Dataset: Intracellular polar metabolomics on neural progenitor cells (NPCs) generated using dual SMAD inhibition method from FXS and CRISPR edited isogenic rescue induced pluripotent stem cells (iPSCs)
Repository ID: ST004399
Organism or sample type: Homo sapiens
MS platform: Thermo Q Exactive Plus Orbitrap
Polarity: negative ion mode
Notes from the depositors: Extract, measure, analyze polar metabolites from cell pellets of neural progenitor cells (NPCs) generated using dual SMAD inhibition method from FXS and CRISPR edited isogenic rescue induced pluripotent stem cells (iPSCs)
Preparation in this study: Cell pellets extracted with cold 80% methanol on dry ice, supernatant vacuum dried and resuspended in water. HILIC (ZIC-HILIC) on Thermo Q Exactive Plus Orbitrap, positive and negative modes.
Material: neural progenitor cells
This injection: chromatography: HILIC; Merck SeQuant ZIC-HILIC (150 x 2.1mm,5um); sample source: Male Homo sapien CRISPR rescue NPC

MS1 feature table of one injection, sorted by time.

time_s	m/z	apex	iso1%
109	836.546	2.2e5	57
109	393.769	1.8e5	53
109	333.171	1.6e5	-
109	861.550	1.5e5	-
109	784.514	1.4e5	-
109	279.164	1.4e5	-
109	418.777	1.3e5	56
109	859.534	1.3e5	65
109	913.583	1.1e5	-
109	409.405	1.0e5	-
109	406.776	1.0e5	-
109	367.358	9.6e4	-
109	547.283	8.1e4	-
109	317.139	7.6e4	-
109	417.769	7.1e4	-
109	404.761	1.8e5	49
109	353.215	7.0e4	-
109	353.200	6.9e4	-
110	788.546	6.4e5	46
110	760.515	4.9e5	41
110	748.529	4.0e5	42
110	392.761	2.9e5	55
110	155.035	1.8e5	-
110	283.279	1.6e5	-
110	379.753	1.6e5	62
110	309.174	1.5e5	-
110	405.769	1.5e5	54
110	267.144	1.3e5	-
110	841.580	1.2e5	-
110	370.279	1.2e5	24
110	368.263	1.0e5	-
110	314.247	9.6e4	-
110	115.029	8.8e4	-
110	187.073	8.6e4	-
110	172.051	8.5e4	-
110	250.085	7.9e4	-
110	369.301	7.6e4	-
110	234.099	7.5e4	-
110	258.100	7.1e4	-
110	323.169	7.0e4	-
111	580.339	2.0e5	29
111	305.215	1.2e5	-
111	378.745	1.1e5	-
111	309.153	1.0e5	-
112	764.525	6.5e5	48
112	766.540	5.1e5	47
112	277.185	3.6e5	-
112	714.509	3.1e5	39
112	266.151	3.0e5	-
112	722.514	2.9e5	57
112	277.145	2.6e5	20
112	750.545	2.6e5	42
112	743.544	2.5e5	-
112	342.247	1.7e5	26
112	697.292	1.3e5	43
112	95.060	8.1e4	-
112	333.280	7.7e4	-
112	295.137	7.4e4	-
112	536.505	3.1e5	39
112	291.200	2.7e5	13
112	596.335	2.5e5	38
112	303.233	1.3e5	-
112	564.345	9.7e4	-
112	535.521	9.2e4	-
112	309.280	8.0e4	-
113	429.374	5.5e5	38
113	297.244	5.0e5	-
113	269.249	3.3e5	22
113	740.525	2.4e5	32
113	279.233	2.4e5	-
113	870.588	2.1e5	52
113	868.573	1.6e5	-
113	165.066	1.2e5	-
113	738.509	1.1e5	-
113	97.003	9.5e4	-
113	314.168	7.9e4	-
113	154.086	7.3e4	-
113	111.044	7.1e4	-
113	321.220	3.4e5	23
113	305.189	1.9e5	-
113	305.249	1.3e5	-
113	325.311	1.1e5	-
113	313.079	1.0e5	-
113	399.158	8.2e4	-
113	543.442	7.7e4	35
115	742.541	5.1e5	-
115	253.217	3.4e5	22
115	842.555	1.7e5	-
115	752.560	1.7e5	-
115	816.540	1.6e5	-
115	388.156	1.4e5	35
115	154.983	1.0e5	-
115	167.057	9.3e4	-
115	311.223	7.4e4	-
115	269.212	5.9e5	19
115	269.131	2.7e5	22
115	431.317	1.2e5	-
115	349.144	1.0e5	-
115	688.493	8.8e4	-
115	286.215	8.6e4	-
115	445.272	8.6e4	-
115	223.134	8.0e4	-
116	846.588	7.4e5	-
116	241.217	6.8e5	18
116	844.572	3.8e5	43
116	299.259	3.2e5	22
116	239.201	1.9e5	-
116	697.482	1.7e5	61
116	768.556	1.4e5	-
116	239.129	1.3e5	-
116	307.204	1.2e5	20
116	643.435	1.2e5	-
116	872.603	1.1e5	-
116	248.581	9.2e4	-
116	671.467	4.8e5	39
116	645.451	3.0e5	41
116	355.168	2.6e5	21
116	336.327	2.4e5	25
116	255.244	2.1e5	-
116	236.096	1.7e5	-
116	225.185	1.3e5	-
116	295.228	1.1e5	-
116	669.450	1.0e5	56
116	298.247	9.7e4	-
116	257.212	8.5e4	-
116	417.241	7.1e4	-
117	205.159	5.5e5	16
117	213.186	4.5e5	-
117	673.482	4.2e5	-
117	790.524	3.3e5	-
117	699.497	2.3e5	-
117	263.142	1.9e5	-
117	716.525	1.6e5	-
117	223.028	1.5e5	-
118	239.060	1.7e5	-
118	255.197	8.7e4	-
118	285.134	8.0e4	-
118	647.466	7.9e4	42
118	689.474	7.1e4	-
119	76.003	3.9e5	-
119	847.591	3.5e5	46
119	385.179	2.6e5	31
119	249.150	2.1e5	-
119	556.305	1.5e5	41
119	115.050	1.4e5	-
119	104.024	1.3e5	-
119	116.070	9.3e4	-
119	171.077	7.8e4	-
119	233.154	7.4e4	-
119	271.228	4.2e5	20
119	674.485	1.9e5	-
119	221.154	1.2e5	-
119	283.192	1.0e5	-
119	295.134	7.0e4	-
120	185.154	4.5e5	-
120	528.274	3.1e5	28
120	197.154	2.9e5	-
120	265.108	2.5e5	-
120	265.157	1.6e5	-
120	558.321	1.6e5	29
120	744.554	1.5e5	-
120	791.528	1.5e5	-
120	313.238	1.1e5	-
120	241.181	1.1e5	-
120	385.166	9.1e4	-
120	401.088	7.3e4	-
120	157.086	7.0e4	-
121	269.139	5.3e5	16
122	211.133	7.2e5	-
122	362.172	1.8e5	15
122	183.138	1.2e5	-
122	130.050	9.2e4	-
122	188.038	8.9e4	-
122	255.124	8.0e4	-
122	285.207	9.5e4	-
122	269.116	9.0e4	-
123	225.089	4.0e5	-
123	228.089	2.5e5	-
123	147.030	2.2e5	-
123	142.040	2.0e5	-
123	182.046	1.4e5	-
123	212.057	1.3e5	-
123	108.032	1.2e5	-
123	119.043	1.1e5	-
123	207.138	1.1e5	-
123	522.284	1.0e5	29
123	227.068	9.5e4	-
123	190.061	9.3e4	-
123	78.958	9.2e4	-
123	222.078	9.1e4	-
123	278.116	8.3e4	-
123	155.045	8.2e4	-
123	225.149	7.7e4	-
123	263.105	7.2e4	-
123	281.116	7.0e4	-
123	253.145	7.3e5	15
123	526.294	1.3e5	29
123	524.300	8.6e4	29
123	504.311	7.2e4	32
125	528.310	7.7e5	31
